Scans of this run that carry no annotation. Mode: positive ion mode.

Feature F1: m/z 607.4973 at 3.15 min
[165.090 [3]; 323.226 [100]; 431.386 [10]; 607.493 [81]]

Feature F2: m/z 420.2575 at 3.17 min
[129.019 [5]; 281.014 [4]; 309.044 [8]; 310.214 [8]; 313.005 [13]; 325.044 [15]; 336.179 [5]; 337.134 [6]; 338.201 [100]; 355.098 [6]; 361.224 [5]; 379.228 [19]; 403.241 [8]; 420.255 [13]]

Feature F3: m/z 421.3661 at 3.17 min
[89.059 [1]; 113.001 [6]; 143.156 [2]; 169.026 [29]; 221.062 [2]; 256.994 [2]; 309.216 [3]; 337.184 [1]; 338.203 [5]; 339.204 [9]; 380.234 [1]; 383.241 [1]; 404.151 [2]; 421.366 [100]]

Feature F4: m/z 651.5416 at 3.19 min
[59.063 [3]; 100.114 [7]; 307.246 [8]; 367.281 [17]; 399.292 [13]; 591.263 [3]; 591.313 [3]; 591.413 [3]; 591.440 [4]; 591.528 [3]; 593.479 [3]; 633.491 [5]; 633.530 [3]; 651.547 [100]]

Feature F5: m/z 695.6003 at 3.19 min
[350.303 [6]; 351.310 [100]; 580.541 [12]; 635.461 [6]; 695.599 [33]]

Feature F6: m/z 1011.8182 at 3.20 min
[309.209 [4]; 667.521 [87]; 727.539 [14]; 1011.815 [100]]

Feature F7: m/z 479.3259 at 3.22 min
[59.063 [26]; 88.077 [8]; 88.113 [19]; 89.117 [5]; 149.022 [1]; 309.216 [6]; 323.227 [5]; 358.911 [1]; 380.210 [3]; 396.167 [1]; 396.260 [1]; 419.204 [3]; 438.307 [2]; 479.327 [100]]

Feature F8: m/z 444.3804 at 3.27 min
[59.063 [37]; 100.112 [2]; 299.162 [1]; 310.213 [1]; 315.183 [1]; 323.221 [2]; 324.230 [7]; 384.257 [1]; 399.247 [4]; 409.373 [1]; 427.308 [1]; 444.380 [100]]

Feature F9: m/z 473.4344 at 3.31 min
[59.062 [33]; 88.077 [24]; 88.112 [32]; 100.115 [9]; 233.101 [6]; 301.144 [4]; 353.234 [37]; 413.264 [100]; 420.394 [10]; 429.273 [5]; 438.377 [6]; 455.326 [3]; 456.416 [13]]

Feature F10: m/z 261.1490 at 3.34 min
[98.976 [100]; 99.978 [21]; 140.004 [29]; 141.003 [13]; 158.999 [14]; 159.032 [21]; 159.047 [6]; 159.995 [17]; 160.006 [6]; 160.034 [43]; 201.066 [9]; 219.085 [17]; 220.052 [7]; 243.134 [15]]

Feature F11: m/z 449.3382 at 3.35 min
[59.063 [55]; 147.117 [2]; 366.225 [5]; 389.253 [10]; 414.322 [6]; 449.340 [100]]

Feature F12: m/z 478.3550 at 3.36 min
[88.077 [21]; 88.113 [100]]

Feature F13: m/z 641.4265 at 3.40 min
[219.174 [100]; 361.236 [7]; 458.395 [6]; 582.385 [11]; 583.433 [3]; 624.410 [8]]

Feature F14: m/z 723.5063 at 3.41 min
[59.062 [4]; 100.115 [10]; 619.350 [2]; 624.448 [1]; 638.388 [2]; 638.420 [5]; 663.242 [2]; 663.333 [5]; 663.437 [4]; 723.500 [100]]

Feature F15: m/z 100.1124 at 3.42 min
[53.042 [5]; 55.058 [100]; 83.088 [79]; 100.115 [71]]

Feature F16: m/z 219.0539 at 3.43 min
[54.988 [7]; 71.954 [3]; 98.977 [100]; 158.996 [19]; 159.033 [33]; 203.146 [11]]

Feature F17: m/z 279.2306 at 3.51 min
[88.113 [7]; 98.975 [100]; 121.027 [3]; 149.023 [70]; 158.997 [61]; 159.032 [62]; 173.055 [6]; 201.046 [56]; 205.086 [8]; 219.019 [10]; 219.052 [25]; 219.089 [14]]

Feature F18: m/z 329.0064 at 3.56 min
[80.973 [3]; 88.114 [4]; 98.985 [96]; 162.930 [6]; 174.993 [25]; 176.986 [17]; 251.003 [23]; 253.000 [57]; 329.010 [100]]

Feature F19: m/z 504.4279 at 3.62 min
[88.078 [9]; 88.113 [7]; 101.111 [3]; 119.082 [4]; 133.065 [7]; 149.026 [6]; 165.092 [8]; 187.149 [6]; 323.238 [4]; 361.232 [5]; 428.366 [100]; 444.285 [5]; 446.369 [66]; 504.423 [56]]

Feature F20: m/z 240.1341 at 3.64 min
[84.088 [3]; 85.041 [33]; 127.086 [52]; 149.023 [3]; 157.975 [10]; 180.980 [13]; 181.093 [7]; 181.134 [5]; 198.085 [18]; 198.155 [4]; 198.941 [4]; 223.121 [5]; 223.150 [8]; 240.136 [100]]

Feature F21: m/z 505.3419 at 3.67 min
[59.063 [23]; 133.062 [3]; 338.210 [3]; 422.260 [2]; 459.423 [2]; 496.866 [2]; 505.339 [100]]

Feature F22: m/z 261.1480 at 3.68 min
[98.975 [100]; 99.979 [42]; 140.003 [37]; 141.006 [33]; 158.995 [7]; 159.033 [23]; 159.905 [9]; 159.999 [39]; 160.037 [43]; 200.061 [8]; 201.006 [5]; 201.028 [13]; 201.062 [25]; 220.057 [34]]

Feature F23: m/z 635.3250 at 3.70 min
[163.113 [2]; 215.145 [1]; 219.176 [4]; 223.051 [1]; 241.197 [2]; 271.205 [2]; 279.111 [2]; 335.180 [1]; 361.096 [2]; 411.068 [1]; 467.140 [7]; 523.203 [16]; 579.265 [21]; 635.329 [100]]

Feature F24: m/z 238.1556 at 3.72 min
[84.084 [82]; 88.114 [26]; 111.052 [18]; 112.051 [24]; 117.958 [17]; 137.031 [26]; 137.075 [38]; 154.057 [32]; 154.096 [30]; 155.079 [19]; 179.089 [28]; 196.109 [23]; 196.141 [100]; 196.917 [27]]

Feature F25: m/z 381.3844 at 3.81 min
[88.113 [11]; 154.939 [15]; 172.943 [49]; 172.976 [15]; 185.096 [12]; 196.127 [20]; 214.988 [17]; 254.152 [14]; 255.125 [37]; 260.954 [74]; 280.131 [24]; 298.173 [19]; 321.000 [10]; 381.382 [100]]

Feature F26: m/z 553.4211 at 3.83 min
[59.062 [24]; 163.129 [12]; 321.095 [34]; 489.475 [100]; 493.353 [14]; 517.436 [7]; 517.468 [53]; 535.471 [43]]

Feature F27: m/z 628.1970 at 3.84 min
[207.033 [7]; 223.063 [23]; 241.075 [5]; 266.999 [18]; 281.052 [21]; 297.086 [6]; 341.017 [18]; 355.069 [87]; 371.100 [100]; 429.088 [13]; 445.120 [27]; 593.154 [10]; 611.166 [7]; 628.192 [68]]

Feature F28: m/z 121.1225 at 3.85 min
[61.068 [100]; 65.041 [4]; 79.076 [13]; 93.036 [9]; 103.114 [11]; 121.124 [58]]

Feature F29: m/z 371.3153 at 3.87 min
[59.063 [100]; 88.079 [16]; 100.115 [8]; 101.060 [21]; 111.049 [20]; 129.050 [14]; 129.055 [58]; 241.180 [36]; 259.189 [20]; 267.002 [21]; 284.196 [21]; 354.170 [48]; 354.365 [32]; 355.072 [84]]

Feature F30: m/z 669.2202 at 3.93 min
[59.063 [21]; 219.175 [100]; 451.283 [3]; 505.205 [3]; 570.332 [6]; 596.376 [30]; 633.431 [4]; 652.160 [4]; 669.228 [62]]

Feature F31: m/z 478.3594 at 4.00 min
[88.076 [16]; 88.113 [100]]

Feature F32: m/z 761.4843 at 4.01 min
[179.105 [4]; 219.174 [83]; 688.394 [3]; 744.456 [12]; 761.485 [100]]

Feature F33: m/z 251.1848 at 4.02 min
[59.052 [9]; 100.113 [5]; 113.963 [5]; 117.091 [5]; 121.026 [14]; 149.022 [100]; 167.132 [12]; 168.111 [4]; 177.059 [19]; 209.178 [5]; 251.185 [31]]

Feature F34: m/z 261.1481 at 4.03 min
[98.976 [100]; 99.979 [25]; 140.001 [32]; 141.005 [10]; 141.036 [8]; 158.994 [9]; 159.033 [37]; 159.998 [20]; 160.037 [28]; 201.024 [7]; 201.058 [27]; 201.083 [7]; 219.128 [18]; 226.162 [10]]

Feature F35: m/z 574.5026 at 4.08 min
[269.248 [6]; 283.257 [3]; 367.345 [4]; 401.408 [5]; 401.429 [3]; 419.424 [34]; 437.432 [63]; 445.336 [5]; 465.434 [39]; 473.365 [6]; 521.459 [8]; 539.462 [33]; 557.469 [100]; 574.500 [26]]

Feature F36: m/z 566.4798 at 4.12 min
[88.112 [23]; 243.212 [3]; 307.237 [4]; 369.350 [100]; 419.353 [6]; 461.363 [4]; 479.372 [23]; 531.457 [4]; 548.373 [3]; 549.456 [4]; 566.479 [46]]

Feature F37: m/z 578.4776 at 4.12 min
[100.112 [7]; 251.161 [5]; 265.178 [4]; 279.193 [6]; 307.227 [6]; 321.243 [5]; 335.255 [4]; 419.349 [14]; 461.361 [12]; 479.373 [94]; 525.468 [6]; 543.478 [22]; 561.487 [86]; 578.486 [100]]

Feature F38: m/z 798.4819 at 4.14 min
[100.114 [1]; 119.083 [1]; 149.020 [2]; 167.032 [1]; 184.072 [2]; 279.157 [2]; 391.284 [14]; 431.232 [1]; 497.210 [1]; 563.281 [1]; 699.374 [7]; 780.513 [1]; 780.553 [5]; 798.477 [100]]

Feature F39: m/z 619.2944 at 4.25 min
[117.010 [3]; 361.154 [1]; 407.108 [1]; 417.222 [1]; 451.092 [1]; 463.188 [2]; 533.221 [4]; 563.235 [4]; 589.286 [10]; 619.296 [100]]

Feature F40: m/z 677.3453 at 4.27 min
[616.179 [8]; 617.181 [100]; 617.448 [4]; 677.352 [25]]

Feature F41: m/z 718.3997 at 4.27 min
[100.113 [17]; 184.074 [25]; 185.079 [2]; 357.985 [2]; 463.331 [6]; 464.331 [11]; 614.390 [2]; 616.165 [2]; 617.182 [2]; 619.204 [3]; 700.566 [2]; 701.237 [7]; 701.547 [2]; 718.398 [100]]

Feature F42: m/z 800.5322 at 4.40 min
[59.062 [7]; 184.073 [27]; 392.291 [5]; 740.391 [3]; 782.568 [100]]

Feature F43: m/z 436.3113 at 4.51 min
[149.024 [33]; 167.035 [7]; 279.160 [6]; 376.288 [12]; 391.285 [34]; 418.164 [5]; 419.164 [100]; 419.316 [11]]

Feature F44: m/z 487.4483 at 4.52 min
[59.064 [48]; 88.115 [10]; 89.113 [4]; 97.076 [6]; 133.103 [5]; 171.112 [3]; 191.148 [3]; 211.151 [3]; 307.243 [6]; 427.257 [22]; 445.367 [5]; 469.342 [34]; 469.371 [5]; 487.445 [100]]

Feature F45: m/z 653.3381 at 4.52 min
[83.048 [1]; 147.015 [2]; 323.168 [2]; 391.094 [4]; 391.109 [1]; 413.263 [2]; 439.163 [1]; 447.150 [3]; 447.173 [10]; 593.427 [2]; 597.131 [1]; 608.340 [3]; 622.153 [4]; 653.335 [100]]

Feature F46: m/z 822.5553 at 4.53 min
[184.072 [16]; 804.554 [66]; 822.565 [100]]

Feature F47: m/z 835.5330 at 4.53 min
[184.072 [21]; 280.091 [18]; 417.158 [82]; 418.162 [100]; 419.165 [92]; 487.222 [32]; 500.232 [16]; 593.260 [32]; 594.269 [32]; 650.330 [25]; 762.430 [48]; 772.536 [17]; 800.505 [20]; 818.509 [63]]

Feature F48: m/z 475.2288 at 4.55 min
[147.020 [7]; 148.024 [3]; 362.101 [5]; 363.103 [7]; 417.160 [7]; 418.162 [30]; 419.166 [100]; 475.228 [67]]

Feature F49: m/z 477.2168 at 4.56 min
[159.080 [3]; 213.164 [4]; 215.143 [12]; 223.052 [19]; 243.174 [5]; 271.206 [22]; 279.115 [33]; 305.034 [18]; 335.178 [63]; 361.097 [43]; 417.160 [100]; 477.218 [7]]

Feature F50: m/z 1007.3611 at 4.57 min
[479.079 [3]; 895.227 [33]; 951.292 [21]; 1007.357 [100]]

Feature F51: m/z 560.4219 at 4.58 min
[88.078 [5]; 88.112 [31]; 305.128 [1]; 361.179 [2]; 361.204 [2]; 417.157 [3]; 417.173 [2]; 417.278 [8]; 473.314 [2]; 473.331 [9]; 542.481 [3]; 560.423 [100]]

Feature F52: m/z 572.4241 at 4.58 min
[100.113 [9]; 271.217 [1]; 279.116 [2]; 335.181 [4]; 361.098 [4]; 361.189 [4]; 417.154 [11]; 417.244 [1]; 417.257 [2]; 417.273 [2]; 473.225 [4]; 473.318 [18]; 555.435 [3]; 572.421 [100]]

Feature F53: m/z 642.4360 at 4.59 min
[119.084 [5]; 239.236 [3]; 385.294 [10]; 487.346 [7]; 505.351 [13]; 511.195 [5]; 512.195 [6]; 513.194 [9]; 568.256 [4]; 569.254 [11]; 624.322 [4]; 625.320 [100]; 625.412 [32]; 642.435 [24]]

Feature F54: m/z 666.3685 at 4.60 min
[509.186 [12]; 565.247 [10]; 621.310 [100]; 666.368 [73]]

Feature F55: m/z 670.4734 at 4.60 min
[223.057 [10]; 385.297 [6]; 505.325 [15]; 569.267 [21]; 610.410 [7]; 621.316 [17]; 625.285 [10]; 625.314 [49]; 625.339 [13]; 628.325 [17]; 629.317 [36]; 629.356 [10]; 653.497 [10]; 670.469 [100]]

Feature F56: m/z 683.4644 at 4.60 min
[510.190 [8]; 511.190 [12]; 566.252 [5]; 567.252 [12]; 621.310 [4]; 622.314 [21]; 623.318 [100]]

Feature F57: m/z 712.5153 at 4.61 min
[88.079 [10]; 88.114 [57]; 89.117 [35]; 90.120 [7]; 184.067 [7]; 621.315 [100]; 643.272 [11]; 643.296 [34]; 644.270 [14]; 644.318 [9]; 694.368 [100]; 695.488 [19]; 712.512 [23]; 712.525 [7]]

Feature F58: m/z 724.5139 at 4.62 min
[100.113 [4]; 101.111 [4]; 102.128 [38]; 103.087 [5]; 103.131 [11]; 104.073 [4]; 184.072 [11]; 510.189 [4]; 511.191 [5]; 621.309 [13]; 622.315 [29]; 623.317 [100]; 667.204 [4]; 683.232 [61]]

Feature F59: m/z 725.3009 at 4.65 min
[184.074 [3]; 622.318 [3]; 623.322 [4]; 624.317 [10]; 643.292 [100]; 684.236 [18]; 725.293 [46]]

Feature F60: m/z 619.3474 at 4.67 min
[431.144 [100]; 509.178 [62]; 602.343 [17]]

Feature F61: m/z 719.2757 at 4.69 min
[99.093 [1]; 184.073 [13]; 367.099 [1]; 451.156 [1]; 547.129 [1]; 603.201 [1]; 622.301 [1]; 659.262 [2]; 661.528 [1]; 701.562 [1]; 719.281 [100]]

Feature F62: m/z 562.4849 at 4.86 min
[88.115 [7]; 100.114 [23]; 144.155 [1]; 172.133 [1]; 445.266 [2]; 445.384 [2]; 458.289 [2]; 461.279 [2]; 480.405 [1]; 499.376 [2]; 545.499 [1]; 562.482 [100]]

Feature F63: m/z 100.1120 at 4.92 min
[53.043 [5]; 55.058 [100]; 83.087 [76]; 100.114 [64]]

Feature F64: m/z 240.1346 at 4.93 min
[85.043 [31]; 127.086 [50]; 139.084 [7]; 155.114 [2]; 156.047 [2]; 156.075 [4]; 177.055 [3]; 180.981 [9]; 195.122 [12]; 198.092 [11]; 198.121 [16]; 223.122 [13]; 223.161 [4]; 240.135 [100]]

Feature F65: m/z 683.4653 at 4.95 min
[59.063 [8]; 494.385 [5]; 511.215 [4]; 545.271 [3]; 545.290 [3]; 566.423 [3]; 567.264 [5]; 622.318 [6]; 623.302 [14]; 623.323 [32]; 623.406 [2]; 623.443 [10]; 624.457 [2]; 683.460 [100]]

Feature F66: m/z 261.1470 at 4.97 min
[98.976 [100]; 99.978 [19]; 140.001 [35]; 141.003 [14]; 159.000 [16]; 159.033 [19]; 160.032 [18]; 178.058 [6]; 183.101 [6]; 200.022 [6]; 200.062 [6]; 201.062 [21]; 219.089 [29]; 220.085 [6]]

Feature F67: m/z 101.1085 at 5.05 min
[54.043 [2]; 55.057 [18]; 56.061 [28]; 59.063 [29]; 83.086 [2]; 84.090 [26]; 101.109 [100]]

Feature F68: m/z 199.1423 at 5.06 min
[72.049 [5]; 74.100 [5]; 98.960 [8]; 98.976 [21]; 115.048 [5]; 116.949 [12]; 127.959 [4]; 140.075 [6]; 157.097 [33]; 157.972 [24]; 158.004 [5]; 158.015 [9]; 181.115 [7]; 199.146 [100]]

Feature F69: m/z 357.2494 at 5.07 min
[86.100 [3]; 100.112 [2]; 118.920 [9]; 136.933 [2]; 162.947 [25]; 222.019 [9]; 236.237 [11]; 264.267 [9]; 266.182 [2]; 296.921 [3]; 322.289 [2]; 340.370 [2]; 348.243 [42]; 357.248 [100]]

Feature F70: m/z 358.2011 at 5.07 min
[162.944 [4]; 162.955 [5]; 228.102 [4]; 236.237 [3]; 256.963 [15]; 297.978 [5]; 313.147 [4]; 341.094 [100]; 348.747 [3]; 358.203 [11]]

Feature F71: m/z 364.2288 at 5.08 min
[115.077 [32]; 238.121 [11]; 263.131 [24]; 281.157 [43]; 281.211 [49]; 329.246 [100]]

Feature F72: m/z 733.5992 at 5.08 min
[184.073 [28]; 675.545 [100]; 733.597 [18]]

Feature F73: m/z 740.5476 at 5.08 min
[184.074 [19]; 364.270 [11]; 514.463 [7]; 616.391 [12]; 638.444 [17]; 638.467 [7]; 639.459 [9]; 680.556 [26]; 681.482 [12]; 697.525 [72]; 698.528 [100]; 699.533 [17]; 722.490 [6]; 722.519 [20]]

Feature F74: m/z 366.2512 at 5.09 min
[88.114 [44]; 195.124 [9]; 201.049 [46]; 223.108 [20]; 265.121 [21]; 279.095 [100]; 282.166 [13]; 284.293 [27]; 307.171 [12]; 324.189 [11]; 324.209 [20]; 331.270 [14]; 349.204 [12]; 349.268 [9]]

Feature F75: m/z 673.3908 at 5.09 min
[125.002 [5]; 184.071 [100]; 184.084 [13]; 548.029 [80]; 578.074 [47]]

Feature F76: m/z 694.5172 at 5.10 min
[280.261 [2]; 448.786 [2]; 474.469 [9]; 492.476 [7]; 579.536 [23]; 610.394 [1]; 624.417 [1]; 635.440 [1]; 654.403 [2]; 654.438 [1]; 664.984 [8]; 692.308 [1]; 694.519 [100]]

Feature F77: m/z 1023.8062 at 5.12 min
[184.076 [10]; 514.463 [5]; 519.505 [7]; 638.448 [9]; 675.552 [67]; 697.530 [83]; 698.538 [11]; 778.083 [4]; 843.588 [4]; 856.619 [7]; 1003.029 [4]; 1005.635 [15]; 1005.659 [9]; 1023.803 [100]]

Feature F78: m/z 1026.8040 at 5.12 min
[622.496 [7]; 638.451 [9]; 681.549 [16]; 681.579 [6]; 697.528 [86]; 698.528 [3]; 1006.024 [4]; 1026.811 [100]]

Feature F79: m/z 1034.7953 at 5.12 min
[514.462 [5]; 638.453 [19]; 697.529 [100]; 1034.801 [58]]

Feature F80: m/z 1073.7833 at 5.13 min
[86.099 [2]; 104.109 [5]; 584.245 [6]; 638.450 [17]; 675.570 [14]; 697.527 [74]; 698.510 [9]; 698.537 [22]; 699.520 [9]; 774.506 [7]; 1042.743 [19]; 1042.788 [37]; 1073.786 [100]]

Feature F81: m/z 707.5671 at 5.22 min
[184.071 [1]; 494.496 [2]; 518.497 [1]; 524.503 [15]; 648.495 [28]; 707.568 [100]]

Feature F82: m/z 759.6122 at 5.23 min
[184.073 [25]; 701.560 [100]; 759.608 [21]]

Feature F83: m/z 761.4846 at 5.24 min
[184.073 [21]; 185.077 [6]; 219.174 [10]; 540.473 [3]; 632.332 [3]; 664.468 [4]; 688.391 [4]; 702.564 [15]; 703.565 [100]; 723.540 [12]; 731.521 [6]]

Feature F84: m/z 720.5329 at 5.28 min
[621.347 [100]; 720.531 [16]]

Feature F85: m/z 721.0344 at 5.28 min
[101.110 [1]; 280.266 [2]; 415.183 [2]; 461.784 [1]; 500.486 [5]; 501.483 [3]; 518.499 [5]; 519.498 [4]; 621.345 [21]; 622.349 [31]; 655.422 [1]; 691.497 [8]; 721.034 [100]]

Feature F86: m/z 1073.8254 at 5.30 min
[540.479 [4]; 664.467 [15]; 723.541 [100]; 724.544 [5]; 1073.818 [81]]

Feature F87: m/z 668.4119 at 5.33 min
[159.081 [9]; 215.145 [7]; 231.078 [5]; 253.124 [8]; 309.189 [3]; 539.255 [12]; 595.320 [33]; 623.359 [10]; 651.383 [100]; 668.411 [24]]

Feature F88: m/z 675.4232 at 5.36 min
[184.073 [57]; 617.183 [2]; 675.423 [100]]

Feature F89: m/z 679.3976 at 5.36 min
[59.063 [38]; 184.072 [100]; 185.076 [27]; 186.078 [11]; 619.185 [6]; 621.348 [15]; 677.188 [7]]

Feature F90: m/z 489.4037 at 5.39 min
[59.062 [15]; 99.093 [2]; 406.245 [10]; 415.268 [5]; 431.353 [2]; 431.392 [4]; 472.329 [6]; 489.405 [100]]

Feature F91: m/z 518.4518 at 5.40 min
[88.114 [32]; 100.112 [67]; 251.050 [4]; 363.178 [14]; 364.175 [32]; 419.357 [100]; 431.346 [37]; 431.366 [35]; 483.364 [5]; 518.459 [83]]

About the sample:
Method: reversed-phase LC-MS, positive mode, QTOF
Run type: pooled QC
Dataset: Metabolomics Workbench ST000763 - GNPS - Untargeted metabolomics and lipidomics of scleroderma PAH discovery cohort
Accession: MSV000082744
